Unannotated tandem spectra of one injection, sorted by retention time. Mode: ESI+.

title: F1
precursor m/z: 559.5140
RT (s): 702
(107.9692, 184)
(123.1103, 193)
(158.9671, 197)
(195.1065, 219)
(220.9430, 223)
(226.9511, 315)
(227.9652, 219)
(298.9103, 193)
(354.8901, 197)
(366.9167, 193)
(556.8433, 184)
(557.1249, 188)
(557.5219, 223)
(559.5220, 999)

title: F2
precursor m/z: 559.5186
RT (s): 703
(139.0756, 226)
(149.0627, 247)
(179.1048, 305)
(205.1536, 216)
(207.2042, 231)
(216.9183, 226)
(217.9240, 305)
(226.9475, 458)
(256.2626, 226)
(279.2254, 237)
(304.9308, 310)
(499.3693, 226)
(557.3906, 326)
(559.5196, 999)

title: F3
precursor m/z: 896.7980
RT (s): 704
(226.9491, 999)
(258.0944, 431)
(294.9398, 480)
(420.8817, 470)
(488.8689, 421)
(555.3052, 441)
(557.8672, 460)
(566.8855, 823)
(583.9802, 548)
(688.6459, 441)
(763.5963, 431)
(812.8814, 490)
(826.6855, 470)
(832.5903, 421)

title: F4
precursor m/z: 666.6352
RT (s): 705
(67.8860, 255)
(158.9634, 328)
(193.0866, 274)
(216.9181, 240)
(226.9520, 999)
(277.1886, 318)
(283.2629, 279)
(284.2614, 343)
(311.3005, 358)
(312.2823, 274)
(355.0553, 240)
(362.9247, 593)
(663.6166, 514)
(666.6376, 583)

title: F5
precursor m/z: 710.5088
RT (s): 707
(103.0764, 392)
(120.9673, 392)
(137.1288, 408)
(164.0083, 999)
(184.0794, 392)
(189.1657, 440)
(226.9540, 719)
(352.8925, 368)
(371.1660, 376)
(413.2671, 392)
(466.5266, 647)
(599.5016, 431)
(707.4991, 440)
(710.4990, 384)

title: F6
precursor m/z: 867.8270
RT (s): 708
(123.1148, 439)
(158.9645, 999)
(163.1317, 430)
(173.1305, 430)
(226.9498, 784)
(293.1650, 467)
(294.9420, 448)
(435.8837, 476)
(570.5240, 467)
(634.8673, 458)
(641.1774, 439)
(733.4893, 551)
(771.8468, 448)
(828.7863, 458)

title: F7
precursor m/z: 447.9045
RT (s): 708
(83.9197, 553)
(123.1501, 569)
(178.9866, 784)
(236.8084, 630)
(287.2322, 615)
(384.3828, 753)
(409.2698, 999)
(420.2306, 768)
(445.1846, 569)
(445.3735, 584)
(446.0999, 584)
(446.2140, 768)
(446.2864, 922)
(446.3491, 507)

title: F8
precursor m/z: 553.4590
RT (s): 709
(132.9868, 118)
(136.0966, 118)
(158.9616, 267)
(181.1578, 170)
(216.9232, 108)
(226.9503, 167)
(281.0167, 131)
(334.8546, 108)
(390.2545, 105)
(536.4073, 105)
(550.6287, 157)
(551.3196, 121)
(551.6185, 134)
(553.4606, 999)

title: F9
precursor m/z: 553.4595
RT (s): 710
(133.9818, 110)
(180.9865, 138)
(181.9484, 80)
(216.9230, 163)
(226.9582, 85)
(251.0876, 83)
(269.3090, 104)
(311.2906, 112)
(493.4184, 93)
(518.8640, 87)
(550.6257, 87)
(551.3423, 169)
(551.6444, 89)
(553.4579, 999)

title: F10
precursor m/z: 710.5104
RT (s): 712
(109.1089, 353)
(120.9659, 323)
(158.9639, 426)
(164.0103, 999)
(226.9505, 558)
(228.9563, 316)
(293.2909, 353)
(363.9248, 389)
(369.3441, 330)
(408.2121, 309)
(430.9106, 566)
(432.2576, 323)
(667.2319, 397)
(667.4635, 889)

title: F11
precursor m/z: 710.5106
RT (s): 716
(164.0067, 437)
(175.1055, 403)
(214.0918, 395)
(226.9511, 487)
(294.9282, 386)
(323.1302, 479)
(362.9200, 395)
(379.9113, 411)
(488.8692, 437)
(583.8699, 428)
(624.8339, 403)
(644.5912, 403)
(708.4998, 814)
(710.5151, 999)

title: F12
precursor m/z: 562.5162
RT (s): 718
(158.9635, 286)
(192.1152, 77)
(216.9212, 82)
(218.9119, 72)
(226.9499, 999)
(281.1234, 68)
(303.0758, 87)
(362.9530, 79)
(373.1844, 75)
(381.2968, 69)
(387.1566, 65)
(443.3527, 77)
(560.4227, 69)
(562.5168, 208)

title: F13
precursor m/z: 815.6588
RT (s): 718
(120.9922, 379)
(148.9584, 362)
(184.0902, 395)
(216.1602, 419)
(226.7528, 362)
(226.9508, 999)
(242.9196, 403)
(430.8995, 620)
(431.9106, 362)
(566.8956, 435)
(628.5537, 362)
(636.5474, 370)
(760.5168, 451)
(811.7599, 411)

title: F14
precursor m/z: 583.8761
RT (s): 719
(123.0399, 205)
(129.9901, 225)
(134.9991, 220)
(174.9399, 261)
(226.9494, 999)
(230.9322, 287)
(242.9301, 220)
(243.9418, 343)
(270.9886, 210)
(300.2915, 261)
(311.2914, 451)
(366.8985, 225)
(509.1430, 210)
(548.5681, 241)

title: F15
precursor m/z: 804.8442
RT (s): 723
(226.9490, 999)
(227.9536, 292)
(242.9254, 487)
(294.9310, 298)
(310.9966, 253)
(362.9219, 448)
(362.9989, 260)
(430.9116, 318)
(465.2082, 246)
(702.8566, 441)
(745.4762, 357)
(770.8331, 298)
(776.1889, 318)
(801.5615, 272)

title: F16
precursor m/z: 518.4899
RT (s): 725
(90.9747, 164)
(107.9665, 215)
(160.9717, 150)
(209.0807, 143)
(219.1028, 170)
(226.9515, 147)
(327.6864, 140)
(335.2108, 150)
(377.2098, 191)
(432.1745, 191)
(450.6900, 160)
(457.3607, 150)
(486.4178, 143)
(518.4916, 999)

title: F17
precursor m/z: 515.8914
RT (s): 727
(104.9934, 432)
(158.9642, 526)
(175.0344, 472)
(176.0331, 459)
(218.9470, 648)
(226.9521, 999)
(261.1036, 486)
(308.8961, 500)
(321.3806, 526)
(356.8114, 635)
(439.3619, 554)
(499.3828, 567)
(513.4404, 661)
(513.4846, 472)

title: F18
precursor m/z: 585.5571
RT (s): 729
(107.9621, 210)
(158.9644, 336)
(226.9519, 303)
(243.7977, 266)
(243.9406, 229)
(284.2867, 219)
(294.9315, 224)
(311.0427, 219)
(430.9105, 215)
(474.4081, 210)
(518.4948, 537)
(534.6256, 219)
(583.5356, 322)
(585.5552, 999)

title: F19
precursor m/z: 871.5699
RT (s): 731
(158.9618, 333)
(193.1169, 136)
(201.1677, 186)
(209.1297, 147)
(226.9501, 999)
(294.9320, 180)
(430.9092, 211)
(438.1951, 136)
(498.9163, 164)
(500.3723, 161)
(501.3579, 139)
(570.8608, 153)
(702.8657, 300)
(871.5698, 158)

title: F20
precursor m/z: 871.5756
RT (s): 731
(133.8641, 251)
(158.9643, 650)
(159.1247, 251)
(226.9525, 999)
(408.7582, 300)
(430.9070, 428)
(442.9080, 236)
(500.3581, 231)
(558.8583, 261)
(593.2888, 290)
(634.8657, 256)
(702.8663, 438)
(733.4827, 340)
(871.5773, 472)

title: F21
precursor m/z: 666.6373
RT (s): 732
(158.9636, 335)
(159.9638, 220)
(207.0494, 253)
(226.9523, 999)
(311.2904, 421)
(362.9277, 784)
(404.0349, 220)
(430.9143, 483)
(439.1821, 205)
(592.8424, 210)
(608.4064, 268)
(663.6967, 263)
(664.4343, 282)
(664.6142, 315)

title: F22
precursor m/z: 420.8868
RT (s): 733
(149.9500, 483)
(197.1032, 582)
(216.9231, 736)
(217.0611, 483)
(219.0760, 494)
(231.1035, 549)
(240.9978, 439)
(284.9034, 439)
(305.1663, 362)
(357.1411, 670)
(357.7278, 417)
(418.7505, 384)
(419.2737, 790)
(419.3368, 999)

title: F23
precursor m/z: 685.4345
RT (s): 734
(158.9625, 208)
(218.9348, 155)
(226.9548, 359)
(227.9607, 194)
(311.2549, 255)
(313.3368, 165)
(385.3338, 201)
(430.8972, 190)
(492.8604, 180)
(649.3654, 183)
(666.5429, 162)
(683.5105, 162)
(683.5580, 165)
(685.4274, 999)

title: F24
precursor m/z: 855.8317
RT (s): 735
(117.0690, 271)
(158.9694, 259)
(226.9516, 999)
(294.9657, 313)
(300.1808, 277)
(362.9235, 596)
(430.9151, 397)
(446.8782, 415)
(447.8979, 379)
(459.1962, 253)
(634.8669, 265)
(718.5050, 271)
(723.5038, 265)
(794.6122, 325)

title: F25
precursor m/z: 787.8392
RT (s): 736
(158.9609, 560)
(177.0955, 398)
(184.0694, 587)
(195.0039, 364)
(226.9548, 999)
(242.9266, 304)
(243.9561, 310)
(362.9278, 628)
(378.8846, 338)
(379.9188, 364)
(447.0916, 310)
(447.8964, 364)
(728.4591, 310)
(729.4904, 358)

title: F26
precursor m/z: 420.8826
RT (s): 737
(158.9617, 677)
(176.9842, 339)
(216.9191, 728)
(218.9262, 372)
(223.0894, 491)
(226.9518, 931)
(235.1398, 372)
(251.1250, 593)
(321.1342, 339)
(333.2364, 364)
(419.2266, 339)
(419.2719, 372)
(419.3130, 999)
(419.3619, 406)

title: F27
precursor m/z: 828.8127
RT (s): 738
(184.0710, 495)
(203.1415, 413)
(226.9474, 999)
(281.9772, 413)
(294.9391, 462)
(356.8953, 380)
(362.9350, 438)
(421.9318, 429)
(422.8747, 669)
(430.9092, 694)
(463.2794, 520)
(555.0048, 380)
(573.4866, 388)
(647.5328, 380)

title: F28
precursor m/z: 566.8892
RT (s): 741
(121.0906, 37)
(133.0394, 39)
(137.1310, 37)
(148.1099, 40)
(158.9218, 48)
(158.9628, 305)
(176.9767, 36)
(226.9515, 999)
(227.9557, 105)
(261.1261, 45)
(287.0703, 44)
(362.9237, 42)
(536.6556, 40)
(565.3003, 39)

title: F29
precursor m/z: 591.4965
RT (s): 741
(158.9669, 75)
(207.2014, 76)
(277.1720, 68)
(280.2268, 63)
(305.2053, 66)
(309.3192, 66)
(311.2940, 89)
(311.3234, 62)
(318.1759, 68)
(335.2585, 80)
(410.1674, 62)
(478.9155, 68)
(527.8272, 70)
(591.4944, 999)

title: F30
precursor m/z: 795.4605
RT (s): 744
(117.0905, 255)
(130.1600, 228)
(132.0617, 219)
(158.9649, 999)
(195.9828, 242)
(196.0190, 228)
(226.9518, 976)
(228.9539, 219)
(345.2190, 219)
(584.5669, 214)
(597.6182, 214)
(657.5120, 210)
(732.4767, 233)
(773.0239, 228)

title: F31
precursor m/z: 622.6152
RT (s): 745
(216.9269, 205)
(226.9511, 208)
(279.1922, 144)
(294.1463, 133)
(311.2998, 137)
(338.3447, 140)
(341.3567, 172)
(487.2431, 129)
(488.7722, 198)
(538.2832, 151)
(555.1973, 122)
(569.3032, 144)
(620.4383, 129)
(622.6141, 999)

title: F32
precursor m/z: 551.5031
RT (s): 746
(95.0816, 819)
(112.1190, 672)
(195.1010, 655)
(209.0779, 524)
(226.9532, 622)
(230.9317, 688)
(259.0251, 999)
(333.1785, 819)
(347.1579, 622)
(350.9408, 720)
(353.2547, 672)
(413.3233, 557)
(481.2556, 704)
(486.7559, 737)

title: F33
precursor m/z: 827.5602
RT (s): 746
(124.0810, 272)
(193.0810, 299)
(216.9239, 326)
(256.2635, 299)
(352.8944, 476)
(362.9236, 292)
(416.9665, 306)
(420.8845, 564)
(502.8777, 292)
(620.2777, 285)
(759.5793, 999)
(761.4816, 285)
(782.8926, 347)
(825.7762, 320)

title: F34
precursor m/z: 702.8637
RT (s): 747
(135.0050, 70)
(158.9608, 105)
(158.9794, 48)
(223.1223, 46)
(226.9494, 999)
(227.9523, 51)
(228.9563, 57)
(294.9372, 73)
(362.9270, 244)
(364.9287, 50)
(427.2766, 47)
(430.9142, 139)
(437.1717, 47)
(669.6135, 50)

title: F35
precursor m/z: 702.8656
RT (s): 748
(132.9959, 53)
(135.0019, 51)
(158.9629, 115)
(184.0821, 46)
(226.9522, 999)
(227.9544, 81)
(294.9365, 194)
(362.9242, 295)
(363.9298, 88)
(364.9336, 44)
(430.9138, 257)
(566.8903, 59)
(591.4979, 54)
(694.2373, 54)

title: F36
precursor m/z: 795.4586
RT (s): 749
(136.1187, 208)
(146.9986, 137)
(158.9614, 224)
(184.0755, 140)
(226.9520, 999)
(278.1797, 104)
(362.9180, 101)
(420.8628, 104)
(430.9113, 101)
(616.7860, 123)
(617.5024, 104)
(641.4493, 115)
(791.6428, 216)
(792.8307, 115)

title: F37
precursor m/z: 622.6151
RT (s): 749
(158.9519, 250)
(200.9620, 256)
(226.9529, 637)
(263.1163, 250)
(311.2973, 662)
(312.2925, 362)
(338.3466, 269)
(339.3426, 269)
(340.3546, 331)
(434.8819, 256)
(471.3116, 281)
(472.1713, 287)
(620.5607, 256)
(622.6133, 999)

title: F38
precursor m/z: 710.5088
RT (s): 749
(164.0060, 504)
(226.9482, 601)
(319.2200, 442)
(352.8925, 354)
(362.2687, 362)
(362.9277, 327)
(378.2850, 380)
(437.1723, 318)
(505.0125, 469)
(510.1612, 389)
(663.4417, 327)
(667.4659, 495)
(708.3706, 362)
(710.5054, 999)

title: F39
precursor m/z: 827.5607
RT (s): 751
(158.9650, 308)
(210.1344, 247)
(226.9514, 303)
(250.0227, 282)
(277.1847, 237)
(335.8516, 318)
(353.0522, 267)
(420.8845, 333)
(615.4119, 272)
(759.5667, 999)
(760.5728, 464)
(760.6084, 383)
(761.5797, 303)
(825.9691, 298)

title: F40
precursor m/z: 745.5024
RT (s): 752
(120.9650, 546)
(164.0053, 780)
(184.0751, 780)
(218.9171, 398)
(226.9511, 999)
(268.9712, 601)
(291.2704, 414)
(362.9225, 523)
(378.9148, 421)
(401.3405, 390)
(442.3636, 367)
(461.1921, 375)
(701.4406, 492)
(742.5449, 476)

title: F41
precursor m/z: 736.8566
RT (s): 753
(226.9489, 999)
(253.0680, 227)
(271.0811, 138)
(294.9385, 121)
(337.6842, 124)
(359.2572, 181)
(362.9227, 130)
(378.2920, 150)
(427.2555, 147)
(430.9142, 273)
(447.9073, 141)
(498.8924, 176)
(566.9512, 124)
(702.8798, 138)

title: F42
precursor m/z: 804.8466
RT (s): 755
(47.0322, 226)
(184.0793, 226)
(226.9505, 999)
(294.9407, 231)
(352.1567, 260)
(362.9198, 435)
(364.9272, 260)
(430.9103, 824)
(437.1843, 254)
(454.0918, 231)
(566.8913, 531)
(634.8787, 350)
(669.1763, 231)
(800.6398, 248)

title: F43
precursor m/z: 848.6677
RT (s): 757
(158.9609, 318)
(187.1575, 298)
(196.1192, 363)
(201.1734, 323)
(213.2021, 267)
(226.9511, 999)
(237.1878, 298)
(362.9297, 368)
(440.3394, 404)
(486.3479, 348)
(500.3505, 348)
(580.0598, 298)
(617.1659, 318)
(782.5087, 282)

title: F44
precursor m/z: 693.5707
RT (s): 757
(158.9643, 269)
(159.9690, 145)
(181.0826, 133)
(183.9092, 148)
(203.0679, 136)
(216.9251, 160)
(226.9496, 999)
(270.9763, 204)
(354.8890, 136)
(366.9169, 142)
(379.3298, 157)
(538.5913, 287)
(540.6115, 139)
(693.5743, 168)

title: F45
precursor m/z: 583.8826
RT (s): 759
(158.9603, 610)
(175.0335, 559)
(223.0926, 364)
(225.0129, 415)
(226.9469, 999)
(243.9384, 457)
(244.9295, 423)
(283.2616, 372)
(284.2935, 381)
(333.2477, 474)
(337.2317, 381)
(468.9999, 423)
(485.2040, 415)
(518.2659, 423)

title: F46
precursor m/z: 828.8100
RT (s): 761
(45.9999, 445)
(184.0713, 472)
(195.0928, 445)
(226.9516, 944)
(330.3241, 418)
(352.8943, 536)
(354.8927, 409)
(420.8852, 999)
(430.9126, 436)
(488.8855, 490)
(488.9221, 418)
(489.0453, 554)
(624.8403, 472)
(693.5876, 463)

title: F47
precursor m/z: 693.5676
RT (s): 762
(184.0739, 305)
(216.9222, 595)
(221.2190, 397)
(226.9524, 779)
(267.1222, 312)
(336.9248, 326)
(362.9307, 369)
(474.9411, 376)
(513.5358, 432)
(538.5863, 460)
(539.6019, 553)
(622.3999, 397)
(653.6110, 333)
(693.5599, 999)

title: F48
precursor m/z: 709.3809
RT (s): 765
(111.0160, 377)
(122.1082, 363)
(164.0049, 392)
(186.0787, 333)
(226.9563, 355)
(279.2751, 370)
(345.1632, 311)
(362.9330, 459)
(363.1319, 340)
(366.9319, 451)
(371.9054, 318)
(569.5070, 422)
(667.4627, 755)
(709.3824, 999)

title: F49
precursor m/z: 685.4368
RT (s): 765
(144.0783, 190)
(158.9617, 190)
(222.2169, 229)
(226.9511, 463)
(231.1160, 186)
(311.2538, 298)
(347.0096, 221)
(364.2698, 186)
(431.2529, 221)
(519.8967, 221)
(551.4588, 195)
(601.1820, 190)
(683.5748, 190)
(685.4375, 999)

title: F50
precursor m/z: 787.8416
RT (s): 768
(73.0186, 483)
(103.0117, 451)
(158.0304, 419)
(184.0721, 910)
(205.0853, 419)
(226.9471, 999)
(362.9278, 572)
(379.9200, 419)
(447.8975, 572)
(699.6031, 475)
(727.4612, 491)
(729.4774, 660)
(730.4927, 491)
(731.4811, 524)

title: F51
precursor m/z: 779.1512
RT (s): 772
(135.0663, 309)
(158.9667, 414)
(164.0126, 315)
(184.0723, 999)
(226.9512, 927)
(279.2351, 287)
(362.9296, 309)
(378.8957, 254)
(405.3112, 331)
(434.8827, 243)
(609.5155, 248)
(704.4769, 265)
(776.7267, 309)
(779.1597, 513)

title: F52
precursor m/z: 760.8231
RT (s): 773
(120.9616, 282)
(158.9606, 509)
(184.0727, 766)
(226.9516, 999)
(284.9110, 337)
(362.9251, 417)
(420.8821, 570)
(430.0932, 276)
(430.9178, 784)
(434.9001, 282)
(454.7958, 282)
(489.2608, 306)
(544.5129, 288)
(682.3246, 337)

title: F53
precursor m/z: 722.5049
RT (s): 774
(158.9639, 276)
(226.9491, 999)
(227.9644, 306)
(228.2287, 270)
(243.9532, 270)
(263.1228, 319)
(294.9370, 337)
(351.4182, 270)
(359.2514, 466)
(362.9237, 613)
(371.1315, 349)
(491.3837, 294)
(680.5022, 276)
(685.4376, 545)

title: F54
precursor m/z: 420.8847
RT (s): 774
(205.1510, 368)
(215.0241, 368)
(216.9200, 999)
(218.9148, 648)
(296.0086, 464)
(309.9039, 403)
(321.1387, 368)
(321.1704, 543)
(331.2248, 377)
(333.1643, 377)
(353.1990, 394)
(379.7758, 386)
(419.2684, 973)
(419.3158, 500)

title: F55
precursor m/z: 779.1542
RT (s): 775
(108.0851, 287)
(113.1322, 343)
(123.0795, 356)
(158.9606, 487)
(164.0118, 293)
(184.0742, 306)
(207.9982, 287)
(226.9503, 999)
(294.9360, 337)
(362.9248, 587)
(378.9158, 393)
(437.1898, 481)
(498.8969, 319)
(634.8923, 293)

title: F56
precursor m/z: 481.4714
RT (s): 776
(156.1334, 163)
(165.0910, 198)
(224.2394, 163)
(240.2315, 999)
(240.2586, 170)
(242.2523, 484)
(243.2547, 262)
(252.2676, 190)
(253.1371, 151)
(336.1843, 182)
(343.2136, 194)
(386.9920, 198)
(478.2457, 151)
(479.3173, 155)

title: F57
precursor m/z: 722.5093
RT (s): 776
(90.9805, 285)
(136.1198, 279)
(158.9594, 524)
(184.0793, 329)
(226.9487, 999)
(231.1496, 257)
(243.9444, 301)
(267.2101, 268)
(336.9323, 268)
(360.2569, 430)
(362.9279, 413)
(364.2551, 279)
(685.4305, 737)
(720.5967, 335)

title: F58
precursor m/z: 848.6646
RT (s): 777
(226.9514, 999)
(268.2157, 209)
(294.9427, 204)
(401.9394, 195)
(410.2948, 243)
(430.9147, 408)
(440.3333, 195)
(532.3793, 195)
(560.2095, 191)
(566.8859, 230)
(592.7853, 248)
(650.8429, 191)
(654.8119, 217)
(845.6396, 191)

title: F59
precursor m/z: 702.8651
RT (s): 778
(105.8716, 39)
(121.1016, 47)
(158.9635, 156)
(226.8246, 40)
(226.9507, 999)
(227.0074, 43)
(227.9509, 81)
(228.9516, 52)
(294.9392, 164)
(362.9268, 414)
(398.2871, 38)
(430.9130, 131)
(502.8603, 42)
(638.9531, 43)

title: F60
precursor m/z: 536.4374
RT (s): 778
(105.0729, 599)
(121.1038, 621)
(131.0830, 544)
(136.1082, 566)
(161.1309, 577)
(170.0990, 721)
(191.0717, 677)
(225.1711, 588)
(226.9467, 943)
(226.9684, 588)
(267.2524, 588)
(298.9107, 999)
(308.2499, 555)
(477.3240, 566)

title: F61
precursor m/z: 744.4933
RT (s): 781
(142.1700, 490)
(158.9630, 769)
(184.0848, 889)
(226.9512, 999)
(243.9001, 669)
(326.0647, 450)
(336.9174, 819)
(366.8939, 539)
(447.9245, 450)
(603.4845, 899)
(605.5312, 509)
(702.4484, 619)
(706.9291, 599)
(744.4969, 470)

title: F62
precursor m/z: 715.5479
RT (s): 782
(111.1251, 205)
(158.9639, 329)
(226.9526, 565)
(242.9249, 306)
(311.9343, 178)
(325.0565, 244)
(348.3041, 178)
(362.9282, 302)
(498.8939, 209)
(577.5470, 205)
(647.5571, 999)
(648.5601, 267)
(648.6727, 182)
(713.6438, 205)

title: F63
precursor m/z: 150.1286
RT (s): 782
(105.9553, 292)
(106.0650, 390)
(118.0610, 250)
(119.0572, 231)
(120.0825, 280)
(120.9374, 128)
(133.0791, 311)
(134.0966, 439)
(135.1040, 999)
(150.1294, 548)

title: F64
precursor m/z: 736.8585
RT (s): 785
(158.9675, 290)
(226.9518, 999)
(227.9562, 169)
(294.9399, 198)
(331.1302, 195)
(359.2723, 191)
(362.9247, 543)
(379.2869, 176)
(430.9082, 268)
(498.8960, 298)
(599.5323, 430)
(634.8684, 257)
(733.4988, 389)
(734.5604, 330)

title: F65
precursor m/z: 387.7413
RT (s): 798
(131.9655, 203)
(161.9649, 301)
(214.9165, 287)
(232.9294, 186)
(250.9392, 221)
(282.8764, 252)
(321.1913, 175)
(324.8840, 189)
(341.1772, 999)
(342.1790, 260)
(342.8464, 214)
(343.1890, 260)
(365.2654, 182)
(376.8583, 203)

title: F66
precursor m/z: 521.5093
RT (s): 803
(357.7543, 582)
(387.9934, 495)
(395.4808, 873)
(421.7312, 582)
(424.4682, 504)
(424.9746, 543)
(439.1775, 466)
(442.4840, 999)
(480.4821, 582)
(484.7649, 621)
(494.9999, 534)
(498.4798, 863)
(501.9763, 572)
(508.4990, 562)

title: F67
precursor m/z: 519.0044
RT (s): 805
(159.1169, 426)
(170.9998, 410)
(350.8877, 459)
(413.8076, 450)
(438.2273, 426)
(451.4890, 426)
(455.0106, 410)
(467.1653, 483)
(470.8438, 467)
(478.5443, 483)
(482.2891, 459)
(496.2793, 401)
(498.4914, 999)
(507.5002, 426)

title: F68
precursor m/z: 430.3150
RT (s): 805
(121.9629, 519)
(235.0814, 519)
(270.1597, 701)
(282.1571, 480)
(311.1891, 500)
(366.8550, 490)
(373.8596, 720)
(396.8740, 490)
(400.7961, 547)
(402.7599, 999)
(409.2890, 500)
(411.2787, 490)
(411.7912, 538)
(415.6871, 547)

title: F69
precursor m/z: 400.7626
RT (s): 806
(216.9498, 408)
(239.0473, 383)
(246.8845, 375)
(282.9998, 466)
(317.3314, 483)
(317.9198, 350)
(323.8412, 391)
(324.3425, 483)
(341.1757, 999)
(341.3083, 350)
(342.1813, 575)
(347.8728, 358)
(360.8759, 358)
(368.9725, 350)

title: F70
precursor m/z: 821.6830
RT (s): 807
(104.1024, 238)
(124.9952, 259)
(141.0148, 194)
(184.0733, 999)
(185.0756, 216)
(548.7662, 211)
(637.4439, 248)
(662.7432, 162)
(662.8149, 162)
(678.1414, 216)
(692.6483, 167)
(755.0665, 178)
(772.2755, 292)
(779.6443, 178)

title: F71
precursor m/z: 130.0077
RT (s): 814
(45.0351, 147)
(88.9749, 999)

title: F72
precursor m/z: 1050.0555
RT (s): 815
(129.0513, 999)
(131.0555, 292)
(256.7253, 357)
(501.4201, 365)
(746.5169, 233)
(800.6501, 233)
(809.8726, 328)
(879.3023, 255)
(880.6357, 248)
(892.5334, 314)
(941.8870, 270)
(944.9966, 401)
(950.0536, 335)
(955.7821, 248)

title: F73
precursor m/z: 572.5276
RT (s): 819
(263.1288, 387)
(277.9173, 396)
(308.0190, 378)
(385.0455, 459)
(409.6556, 558)
(412.8663, 567)
(420.8336, 387)
(436.8677, 504)
(478.8716, 378)
(517.8171, 468)
(526.5045, 999)
(527.0051, 738)
(538.4629, 468)
(546.7979, 423)

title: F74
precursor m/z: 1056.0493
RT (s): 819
(132.9030, 386)
(259.1146, 253)
(278.1793, 253)
(408.4166, 313)
(495.7575, 280)
(723.7921, 393)
(736.6051, 286)
(814.7590, 300)
(835.0782, 300)
(882.5786, 433)
(901.6299, 253)
(943.9836, 999)
(945.0066, 253)
(946.0606, 233)

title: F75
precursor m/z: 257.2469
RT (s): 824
(112.9904, 411)
(125.0243, 453)
(150.9089, 420)
(160.9439, 512)
(174.9832, 604)
(180.9220, 428)
(194.9037, 420)
(198.9243, 999)
(212.9029, 462)
(216.9411, 680)
(220.2791, 462)
(234.9450, 705)
(236.9458, 747)
(252.9498, 621)

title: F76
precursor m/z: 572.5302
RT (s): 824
(130.9996, 999)
(134.9987, 408)
(149.0116, 419)
(223.0627, 398)
(224.0559, 580)
(300.2149, 398)
(415.2338, 580)
(457.5180, 494)
(470.7972, 419)
(474.8799, 505)
(477.3276, 516)
(478.8846, 408)
(526.5093, 698)
(527.5192, 548)

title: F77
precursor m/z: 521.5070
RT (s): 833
(348.2183, 276)
(395.4767, 316)
(424.4697, 341)
(429.3589, 296)
(438.8500, 286)
(442.5062, 346)
(451.4963, 311)
(455.2913, 251)
(472.8189, 276)
(480.2739, 281)
(480.4876, 246)
(498.4902, 999)
(499.0265, 271)
(507.4862, 964)

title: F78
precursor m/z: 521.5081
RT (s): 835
(212.0532, 409)
(395.4848, 409)
(424.4676, 401)
(424.8618, 356)
(442.4736, 416)
(451.4909, 394)
(451.5303, 371)
(460.4920, 356)
(472.3517, 462)
(477.8030, 431)
(484.8701, 484)
(498.4926, 825)
(499.0307, 538)
(507.5025, 999)

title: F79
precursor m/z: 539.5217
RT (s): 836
(245.0004, 275)
(395.4794, 299)
(442.4976, 313)
(451.9950, 280)
(464.8788, 401)
(480.4889, 527)
(480.9884, 271)
(482.9008, 308)
(489.4878, 434)
(498.4895, 999)
(498.9929, 593)
(507.4977, 948)
(507.9722, 271)
(508.4987, 397)

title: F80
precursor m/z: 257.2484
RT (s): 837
(95.0893, 377)
(131.0021, 429)
(182.9823, 437)
(183.9144, 400)
(186.9233, 392)
(190.9503, 363)
(198.9301, 792)
(212.9521, 363)
(216.9283, 829)
(217.9149, 363)
(234.9469, 363)
(235.9486, 377)
(236.9463, 651)
(252.9650, 999)

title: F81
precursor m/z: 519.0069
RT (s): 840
(395.4825, 770)
(395.9895, 562)
(425.3581, 749)
(425.8382, 624)
(432.4843, 531)
(451.4867, 635)
(451.9912, 562)
(457.8625, 520)
(463.4975, 531)
(470.1972, 968)
(498.5041, 687)
(499.5009, 656)
(507.4947, 999)
(513.8461, 562)

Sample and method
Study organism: Bryozoan and Tunicates
Instrument: maXis
Preparation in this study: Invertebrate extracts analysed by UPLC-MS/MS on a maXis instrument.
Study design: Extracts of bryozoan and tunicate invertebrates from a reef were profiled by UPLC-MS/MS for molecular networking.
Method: UPLC-MS/MS, maXis
Material: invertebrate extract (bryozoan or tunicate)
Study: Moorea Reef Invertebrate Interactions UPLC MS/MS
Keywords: SILAC, Yeast
MassIVE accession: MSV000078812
